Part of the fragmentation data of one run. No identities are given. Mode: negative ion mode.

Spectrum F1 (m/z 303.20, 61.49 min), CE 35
147.08	3
257.18	3
267.28	5
285.18	100
287.38	3

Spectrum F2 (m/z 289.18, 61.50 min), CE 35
227.11	2
245.29	4
271.21	100

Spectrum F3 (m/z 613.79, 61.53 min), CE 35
269.48	33
377.25	41
443.17	40
457.31	59
476.69	39
483.31	38
495.90	100
499.90	72
501.97	54
544.69	34
568.11	53
595.65	38
596.25	95
597.10	42

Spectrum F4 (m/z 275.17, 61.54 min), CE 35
230.97	3
257.26	100
259.28	3

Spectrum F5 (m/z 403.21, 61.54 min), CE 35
157.11	11
219.06	34
236.06	11
247.27	20
281.25	30
289.02	16
303.20	26
331.43	17
343.07	75
357.11	66
359.40	14
364.83	18
374.83	36
385.18	100

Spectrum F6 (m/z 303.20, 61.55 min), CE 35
146.97	2
243.18	2
257.13	6
267.16	3
269.19	3
285.27	100
287.37	4

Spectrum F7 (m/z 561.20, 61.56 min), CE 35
276.49	50
365.29	36
373.15	45
446.69	56
458.44	35
469.51	27
493.91	27
497.79	54
505.78	46
515.41	83
519.02	31
525.42	40
542.90	100
543.63	44

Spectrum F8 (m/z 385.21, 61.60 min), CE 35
146.98	3
186.83	7
296.98	7
317.12	8
323.53	5
325.33	5
331.14	9
339.13	22
341.16	11
349.21	26
350.17	16
366.13	3
367.32	100
368.11	5

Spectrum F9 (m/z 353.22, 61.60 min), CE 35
215.12	4
259.21	13
265.22	2
277.15	4
291.39	5
299.41	3
307.08	3
307.79	5
309.30	7
316.87	3
334.32	3
335.29	100
337.38	10
344.84	4

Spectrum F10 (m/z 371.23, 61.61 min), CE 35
201.10	5
243.05	3
256.93	5
269.11	3
299.04	5
301.22	3
309.92	3
325.10	16
327.38	10
335.18	5
343.03	3
348.11	8
352.78	17
353.38	100

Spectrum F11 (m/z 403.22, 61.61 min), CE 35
289.20	39
303.10	22
311.14	23
343.21	23
356.88	98
357.52	32
358.63	23
359.40	56
360.03	30
361.31	25
366.18	28
367.10	32
368.00	20
385.10	100

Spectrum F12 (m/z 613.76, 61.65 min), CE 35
230.19	15
241.23	12
450.32	13
462.33	34
495.39	33
509.44	40
552.95	16
567.32	89
577.41	13
579.14	21
591.36	33
595.59	100
596.20	54
604.63	34

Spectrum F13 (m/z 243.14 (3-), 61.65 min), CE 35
74.94	8
92.90	15
128.96	4
149.09	5
181.08	4
183.20	46
189.21	4
197.17	18
199.21	72
207.24	6
215.12	10
225.05	100
225.95	16
227.13	82

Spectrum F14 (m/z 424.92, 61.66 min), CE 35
132.70	32
344.45	29
345.28	54
359.11	35
363.08	87
365.16	49
369.46	31
379.20	51
380.99	46
386.30	29
389.19	81
391.10	33
407.29	100
420.99	47

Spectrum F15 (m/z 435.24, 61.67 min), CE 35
162.99	29
234.92	31
287.23	43
306.10	37
339.31	41
347.96	46
389.11	90
391.33	100
392.11	41
400.05	43
406.00	29
416.50	42
417.35	71
418.44	32

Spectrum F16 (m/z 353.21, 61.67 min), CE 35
183.06	2
243.28	3
259.23	5
280.97	4
285.11	3
291.24	5
295.30	7
307.00	17
308.93	10
317.09	3
325.19	3
335.22	100
337.17	25

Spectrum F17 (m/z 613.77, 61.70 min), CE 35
225.19	22
313.29	34
474.67	48
523.98	26
533.22	28
543.02	46
546.14	32
551.08	28
553.54	23
567.15	57
567.93	58
569.09	100
578.26	77
604.00	47

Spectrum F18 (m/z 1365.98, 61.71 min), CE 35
1206.50	100

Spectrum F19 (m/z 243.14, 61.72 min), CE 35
74.67	3
87.01	5
92.99	5
101.11	3
129.25	8
173.03	3
175.10	4
183.20	31
197.21	8
199.15	100
207.02	7
225.16	84
225.92	4
227.20	43

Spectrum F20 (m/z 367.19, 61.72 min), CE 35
191.33	7
198.09	4
255.19	7
267.20	14
272.95	15
293.08	6
305.03	6
311.24	13
321.23	25
323.37	7
325.46	11
331.36	11
335.41	6
349.26	100

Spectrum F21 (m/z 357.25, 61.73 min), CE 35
183.82	3
199.02	3
201.09	3
227.16	5
295.18	5
297.23	7
310.97	13
313.42	6
314.89	3
321.22	4
323.43	3
339.28	100
340.14	6
341.34	9

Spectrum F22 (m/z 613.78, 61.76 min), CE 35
313.46	27
469.54	31
505.19	23
517.25	21
517.89	19
537.04	21
540.89	31
567.32	28
567.92	18
571.91	28
573.23	30
595.34	99
596.25	100
613.84	24

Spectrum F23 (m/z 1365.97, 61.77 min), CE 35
1284.90	61
1313.30	100

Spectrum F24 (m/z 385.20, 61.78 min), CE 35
177.03	6
273.31	15
289.32	7
297.28	5
299.42	7
313.26	7
323.19	8
339.29	13
341.02	16
349.31	27
350.30	29
366.58	15
367.29	100
368.08	15

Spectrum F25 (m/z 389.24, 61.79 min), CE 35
176.87	6
233.41	12
261.34	9
293.21	38
303.39	6
327.37	5
343.32	13
345.09	10
350.88	8
353.33	7
354.15	5
368.98	5
371.35	100
379.42	10

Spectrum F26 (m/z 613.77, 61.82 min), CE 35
423.26	21
515.26	28
517.59	32
541.57	42
548.25	24
553.39	76
564.95	34
566.95	67
567.86	72
569.17	23
577.33	32
595.54	100
596.32	36
604.10	35

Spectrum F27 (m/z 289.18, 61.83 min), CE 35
243.26	2
245.17	5
271.17	100
273.10	2

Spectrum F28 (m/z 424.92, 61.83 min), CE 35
159.14	18
313.20	16
340.90	20
357.06	17
362.91	30
378.47	44
379.08	49
381.17	23
383.24	16
388.15	47
389.20	62
396.35	19
406.83	100
407.64	42

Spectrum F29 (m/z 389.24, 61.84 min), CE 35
180.91	10
241.48	12
242.92	19
288.99	9
293.06	26
314.21	11
343.09	27
344.81	18
345.60	12
353.29	26
353.96	9
360.14	7
371.16	100
371.86	7

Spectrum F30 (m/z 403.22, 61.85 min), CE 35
131.08	14
193.06	14
277.48	17
306.96	23
311.04	27
329.35	13
339.30	18
343.35	38
349.16	14
357.38	63
366.10	18
367.14	47
385.09	100
393.80	21

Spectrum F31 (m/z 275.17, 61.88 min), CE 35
257.25	100
259.09	2

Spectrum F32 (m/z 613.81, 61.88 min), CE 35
221.86	7
515.28	25
517.10	21
517.92	54
546.13	10
549.30	9
566.49	11
568.31	33
574.78	7
575.91	19
577.55	7
578.37	8
595.21	100
596.01	10

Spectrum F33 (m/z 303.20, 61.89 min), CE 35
241.00	3
259.17	5
267.21	3
285.18	100

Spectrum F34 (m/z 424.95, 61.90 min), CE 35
248.20	24
261.22	23
310.97	10
316.14	13
331.54	16
333.32	14
338.96	20
351.35	18
378.77	62
379.49	10
381.46	15
382.88	18
388.14	17
407.16	100

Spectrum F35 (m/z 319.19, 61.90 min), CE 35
205.01	2
257.15	16
259.29	3
262.33	2
270.94	3
273.04	6
275.04	5
276.84	3
283.16	15
301.23	100

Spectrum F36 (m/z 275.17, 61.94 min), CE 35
257.18	100

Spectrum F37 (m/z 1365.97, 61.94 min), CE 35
1328.71	100

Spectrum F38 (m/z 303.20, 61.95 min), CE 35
285.20	100
287.19	3

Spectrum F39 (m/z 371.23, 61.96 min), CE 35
139.02	3
275.18	4
277.51	3
299.13	4
302.82	4
311.26	7
325.21	10
327.19	11
327.98	4
335.13	4
353.23	100
355.09	8
356.03	3
357.28	3

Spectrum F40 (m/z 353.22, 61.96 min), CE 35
162.75	2
183.03	5
199.29	2
229.36	2
262.76	2
267.37	3
283.49	2
307.16	11
309.17	11
315.32	4
317.10	15
335.33	100
337.10	10

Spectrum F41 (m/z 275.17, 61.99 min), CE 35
257.23	100

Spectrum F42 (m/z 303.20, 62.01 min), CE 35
285.28	100
287.27	5

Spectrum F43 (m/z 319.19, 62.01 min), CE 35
193.40	3
227.25	5
229.51	3
241.32	6
257.42	11
259.29	4
272.80	4
275.02	4
283.13	19
297.21	2
301.29	100

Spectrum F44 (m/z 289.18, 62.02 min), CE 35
227.14	3
253.28	3
271.19	100

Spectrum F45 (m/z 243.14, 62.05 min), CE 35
75.00	5
92.85	11
129.06	4
155.24	4
174.90	6
183.10	45
185.12	4
197.15	9
199.12	67
201.03	5
207.13	12
215.11	7
225.08	93
227.18	100

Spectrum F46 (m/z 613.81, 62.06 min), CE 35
456.04	29
501.36	21
518.31	27
546.59	22
549.43	22
551.15	22
567.02	44
568.00	46
569.17	24
570.29	26
577.16	40
595.82	100
599.66	43
604.83	49

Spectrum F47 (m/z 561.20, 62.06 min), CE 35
390.12	52
443.84	53
445.57	87
472.71	46
495.18	50
497.36	42
514.59	92
515.30	74
516.16	45
517.49	93
526.05	100
529.54	47
541.09	47
543.24	76

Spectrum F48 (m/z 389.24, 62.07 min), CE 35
218.94	6
227.23	5
243.32	6
289.16	13
292.94	35
303.37	8
342.85	9
343.57	26
346.05	10
351.37	10
352.05	8
353.17	17
371.24	100
372.15	8

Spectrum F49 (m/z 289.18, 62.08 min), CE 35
245.29	6
271.18	100

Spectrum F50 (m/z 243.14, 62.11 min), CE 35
74.42	3
92.98	6
127.07	4
181.04	6
183.16	25
184.98	5
196.99	9
199.10	95
207.17	14
215.19	8
223.13	8
225.13	93
225.91	14
227.20	100

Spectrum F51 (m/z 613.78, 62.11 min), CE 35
228.12	60
293.26	31
477.22	98
518.15	40
525.48	53
527.68	63
531.60	46
533.40	30
561.21	37
566.45	47
567.26	55
568.20	72
595.03	100
598.85	53

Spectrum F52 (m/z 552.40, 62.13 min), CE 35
305.88	47
329.49	31
352.21	30
456.36	78
457.23	37
484.33	92
503.66	56
505.97	63
509.44	49
516.36	45
534.07	100
535.37	55
543.28	71
552.43	63

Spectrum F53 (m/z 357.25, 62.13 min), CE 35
213.14	3
243.27	6
255.50	5
263.32	3
277.41	3
285.10	3
310.96	13
313.30	7
314.22	4
321.44	4
323.35	10
339.35	100
340.42	6
341.27	18

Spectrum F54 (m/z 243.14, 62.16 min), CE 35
74.95	5
92.77	8
171.13	3
181.07	4
183.15	36
197.17	15
199.11	93
201.07	4
202.74	3
207.14	8
215.12	12
225.20	100
226.47	4
227.22	74

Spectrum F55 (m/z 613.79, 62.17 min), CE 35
280.89	38
398.42	41
427.36	34
493.23	35
497.48	39
550.81	38
567.94	100
569.16	41
582.51	42
593.19	40
594.89	28
596.13	61
599.05	39
604.94	32

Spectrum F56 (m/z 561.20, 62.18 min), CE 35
315.96	12
351.52	20
392.87	16
413.02	11
494.20	12
503.89	11
514.95	40
516.62	34
523.47	34
531.59	21
542.13	11
543.20	100
546.35	13
548.07	14

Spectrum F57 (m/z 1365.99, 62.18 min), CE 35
1148.75	44
1204.62	33
1348.08	100

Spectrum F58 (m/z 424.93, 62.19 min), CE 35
319.43	12
329.20	29
347.09	17
353.17	11
362.17	22
363.30	11
378.12	11
378.90	11
379.82	17
387.35	16
388.22	17
389.21	19
405.94	52
407.15	100

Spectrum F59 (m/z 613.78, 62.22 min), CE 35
316.27	17
329.28	15
339.26	21
385.21	42
436.82	27
458.01	23
465.44	27
540.00	18
554.99	18
566.89	34
568.32	43
569.37	42
595.26	100
597.21	38

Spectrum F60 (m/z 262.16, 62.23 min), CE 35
244.19	100

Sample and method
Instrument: LTQ-FT (Thermo Fisher Scientific)
Sample: a blank or control run
Data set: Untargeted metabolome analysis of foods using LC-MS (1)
